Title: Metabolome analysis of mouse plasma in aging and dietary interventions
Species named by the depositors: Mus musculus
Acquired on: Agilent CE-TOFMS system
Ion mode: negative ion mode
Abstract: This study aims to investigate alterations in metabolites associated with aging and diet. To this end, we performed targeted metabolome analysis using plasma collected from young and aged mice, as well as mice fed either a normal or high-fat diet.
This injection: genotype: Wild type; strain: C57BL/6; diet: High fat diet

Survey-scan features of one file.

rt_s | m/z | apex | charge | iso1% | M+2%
6 | 58.972 | 4.5e3 | - | - | -
7 | 61.090 | 3.0e3 | - | - | -
10 | 60.184 | 6.5e3 | - | - | -
11 | 118.223 | 2.0e3 | - | - | -
12 | 194.989 | 1.8e3 | - | - | -
13 | 60.419 | 4.5e3 | - | - | -
13 | 120.741 | 3.1e3 | - | - | -
13 | 60.790 | 3.0e3 | - | - | -
14 | 92.162 | 4.9e3 | - | - | -
14 | 120.421 | 4.4e3 | - | - | -
14 | 106.025 | 2.3e3 | - | - | -
14 | 61.582 | 1.7e3 | - | - | -
14 | 61.851 | 1.4e3 | - | - | -
15 | 59.914 | 8.2e3 | - | - | -
15 | 120.243 | 6.0e3 | - | - | -
15 | 60.310 | 5.4e3 | - | - | -
15 | 61.254 | 2.1e3 | - | - | -
15 | 60.356 | 5.1e3 | - | - | -
15 | 120.460 | 4.5e3 | - | - | -
15 | 58.749 | 4.3e3 | - | - | -
15 | 124.036 | 4.0e3 | - | - | -
15 | 194.984 | 1.9e3 | - | - | -
16 | 58.941 | 4.7e3 | - | - | -
17 | 120.332 | 5.0e3 | - | - | -
19 | 58.607 | 3.4e3 | - | - | -
19 | 122.042 | 2.7e3 | - | - | -
19 | 77.023 | 1.6e3 | - | - | -
20 | 60.166 | 7.0e3 | - | - | -
20 | 120.766 | 2.9e3 | - | - | -
20 | 682.022 | 1.6e3 | - | - | -
21 | 61.236 | 2.2e3 | - | - | -
21 | 121.560 | 1.7e3 | - | - | -
22 | 58.972 | 4.4e3 | - | - | -
22 | 61.801 | 1.4e3 | - | - | -
23 | 194.988 | 2.0e3 | - | - | -
23 | 59.837 | 9.7e3 | - | - | -
23 | 60.464 | 4.2e3 | - | - | -
23 | 58.678 | 4.1e3 | - | - | -
23 | 118.464 | 1.9e3 | - | - | -
24 | 60.121 | 9.1e3 | - | - | -
25 | 59.783 | 1.0e4 | - | - | -
25 | 118.780 | 1.8e3 | - | - | -
25 | 120.837 | 2.8e3 | - | - | -
26 | 92.133 | 9.5e3 | - | - | -
27 | 120.645 | 3.4e3 | - | - | -
27 | 58.941 | 4.4e3 | - | - | -
27 | 121.894 | 1.4e3 | - | - | -
28 | 118.046 | 2.0e3 | - | - | -
29 | 120.243 | 5.8e3 | - | - | -
29 | 60.446 | 4.4e3 | - | - | -
29 | 58.887 | 4.0e3 | - | - | -
29 | 121.253 | 2.1e3 | - | - | -
30 | 118.198 | 2.0e3 | - | - | -
30 | 58.474 | 1.7e3 | - | - | -
31 | 60.184 | 6.9e3 | - | - | -
31 | 120.414 | 4.6e3 | - | - | -
31 | 120.562 | 3.9e3 | - | - | -
31 | 62.085 | 1.4e3 | - | - | -
31 | 60.478 | 4.1e3 | - | - | -
31 | 118.412 | 2.3e3 | - | - | -
31 | 61.349 | 2.0e3 | - | - | -
31 | 121.611 | 1.7e3 | - | - | -
31 | 121.708 | 1.6e3 | - | - | -
32 | 92.229 | 3.7e3 | - | - | -
32 | 60.591 | 3.6e3 | - | - | -
32 | 92.291 | 3.2e3 | - | - | -
32 | 60.817 | 2.8e3 | - | - | -
32 | 122.041 | 2.6e3 | - | - | -
32 | 118.730 | 1.8e3 | - | - | -
32 | 61.546 | 1.7e3 | - | - | -
33 | 118.964 | 1.8e3 | - | - | -
34 | 60.881 | 2.7e3 | - | - | -
35 | 120.319 | 5.5e3 | - | - | -
36 | 92.363 | 2.6e3 | - | - | -
37 | 120.670 | 3.2e3 | - | - | -
37 | 61.792 | 1.4e3 | - | - | -
38 | 58.972 | 4.2e3 | - | - | -
38 | 61.213 | 2.3e3 | - | - | -
39 | 92.133 | 9.9e3 | - | - | -
39 | 92.162 | 5.4e3 | - | - | -
39 | 106.025 | 2.1e3 | - | - | -
40 | 120.408 | 4.7e3 | - | - | -
40 | 61.755 | 1.4e3 | - | - | -
41 | 58.856 | 4.1e3 | - | - | -
41 | 121.291 | 2.4e3 | - | - | -
41 | 121.368 | 1.9e3 | - | - | -
41 | 194.988 | 1.8e3 | - | - | -
41 | 59.918 | 8.0e3 | - | - | -
41 | 60.437 | 4.3e3 | - | - | -
43 | 118.009 | 1.8e3 | - | - | -
43 | 118.799 | 1.6e3 | - | - | -
43 | 118.895 | 1.5e3 | - | - | -
43 | 124.040 | 4.0e3 | - | - | -
43 | 61.363 | 2.0e3 | - | - | -
43 | 682.030 | 1.6e3 | - | - | -
45 | 60.338 | 5.0e3 | - | - | -
45 | 58.901 | 4.0e3 | - | - | -
45 | 60.573 | 3.9e3 | - | - | -
45 | 120.945 | 2.6e3 | - | - | -
45 | 121.965 | 1.5e3 | - | - | -
46 | 60.731 | 3.1e3 | - | - | -
46 | 118.046 | 1.9e3 | - | - | -
47 | 58.971 | 4.4e3 | - | - | -
47 | 60.826 | 2.8e3 | - | - | -
47 | 58.695 | 4.2e3 | - | - | -
49 | 61.582 | 1.6e3 | - | - | -
49 | 59.887 | 8.5e3 | - | - | -
49 | 58.918 | 3.9e3 | - | - | -
50 | 58.642 | 3.7e3 | - | - | -
50 | 121.149 | 3.0e3 | - | - | -
50 | 61.244 | 2.1e3 | - | - | -
51 | 121.342 | 2.1e3 | - | - | -
51 | 61.774 | 1.6e3 | - | - | -
52 | 92.481 | 2.2e3 | - | - | -
53 | 124.040 | 4.2e3 | - | - | -
53 | 121.393 | 2.0e3 | - | - | -
53 | 92.133 | 1.0e4 | - | - | -
53 | 92.291 | 3.3e3 | - | - | -
53 | 121.843 | 1.5e3 | - | - | -
55 | 58.722 | 4.1e3 | - | - | -
55 | 61.641 | 1.6e3 | - | - | -
55 | 58.972 | 4.1e3 | - | - | -
55 | 61.440 | 1.8e3 | - | - | -
56 | 58.941 | 4.7e3 | - | - | -
56 | 58.784 | 4.3e3 | - | - | -
56 | 118.210 | 1.9e3 | - | - | -
56 | 118.926 | 1.8e3 | - | - | -
56 | 682.026 | 1.5e3 | - | - | -
57 | 120.242 | 5.8e3 | - | - | -
57 | 60.509 | 3.9e3 | - | - | -
57 | 120.887 | 2.6e3 | - | - | -
58 | 60.564 | 3.6e3 | - | - | -
59 | 118.242 | 2.1e3 | - | - | -
59 | 120.485 | 4.0e3 | - | - | -
59 | 120.695 | 3.3e3 | - | - | -
59 | 118.135 | 2.1e3 | - | - | -
59 | 77.023 | 1.8e3 | - | - | -
61 | 61.090 | 3.2e3 | - | - | -
61 | 61.618 | 1.8e3 | - | - | -
61 | 118.933 | 1.8e3 | - | - | -
61 | 60.954 | 2.6e3 | - | - | -
63 | 61.153 | 2.7e3 | - | - | -
63 | 121.470 | 1.8e3 | - | - | -
63 | 121.618 | 1.7e3 | - | - | -
63 | 92.655 | 1.4e3 | - | - | -
63 | 121.200 | 2.5e3 | - | - | -
64 | 92.147 | 9.2e3 | - | - | -
64 | 61.122 | 2.8e3 | - | - | -
64 | 118.097 | 2.0e3 | - | - | -
64 | 121.721 | 1.5e3 | - | - | -
65 | 58.802 | 4.3e3 | - | - | -
65 | 120.523 | 4.0e3 | - | - | -
65 | 58.611 | 3.6e3 | - | - | -
66 | 58.642 | 3.8e3 | - | - | -
66 | 121.303 | 2.1e3 | - | - | -
66 | 683.010 | 1.5e3 | - | - | -
67 | 118.787 | 1.7e3 | - | - | -
67 | 121.329 | 2.1e3 | - | - | -
67 | 118.135 | 2.0e3 | - | - | -
68 | 119.930 | 7.5e3 | - | - | -
68 | 120.600 | 3.5e3 | - | - | -
68 | 61.162 | 2.4e3 | - | - | -
68 | 123.988 | 2.3e3 | - | - | -
69 | 58.878 | 4.0e3 | - | - | -
69 | 106.025 | 2.2e3 | - | - | -
69 | 61.408 | 2.1e3 | - | - | -
70 | 60.690 | 3.2e3 | - | - | -
71 | 60.364 | 4.9e3 | - | - | -
71 | 60.954 | 2.5e3 | - | - | -
71 | 58.718 | 4.2e3 | - | - | -
71 | 118.654 | 1.7e3 | - | - | -
72 | 92.133 | 1.0e4 | - | - | -
72 | 60.184 | 6.8e3 | - | - | -
72 | 120.676 | 3.3e3 | - | - | -
72 | 61.728 | 1.6e3 | - | - | -
75 | 121.142 | 2.8e3 | - | - | -
75 | 61.550 | 1.7e3 | - | - | -
76 | 118.489 | 2.1e3 | - | - | -
76 | 155.004 | 1.4e3 | - | - | -
77 | 60.940 | 2.4e3 | - | - | -
77 | 194.984 | 2.0e3 | - | - | -
77 | 60.184 | 6.9e3 | - | - | -
77 | 118.451 | 1.9e3 | - | - | -
77 | 61.737 | 1.5e3 | - | - | -
78 | 92.481 | 2.1e3 | - | - | -
79 | 120.741 | 3.0e3 | - | - | -
79 | 106.021 | 2.0e3 | - | - | -
79 | 61.692 | 1.6e3 | - | - | -
79 | 94.015 | 4.4e3 | - | - | -
79 | 121.470 | 1.9e3 | - | - | -
79 | 92.531 | 1.9e3 | - | - | -
80 | 58.660 | 4.2e3 | - | - | -
80 | 92.447 | 2.2e3 | - | - | -
80 | 61.467 | 1.9e3 | - | - | -
80 | 61.564 | 1.7e3 | - | - | -
81 | 60.206 | 6.5e3 | - | - | -
81 | 123.988 | 2.5e3 | - | - | -
81 | 61.272 | 2.3e3 | - | - | -
81 | 61.372 | 2.0e3 | - | - | -
82 | 60.555 | 3.8e3 | - | - | -
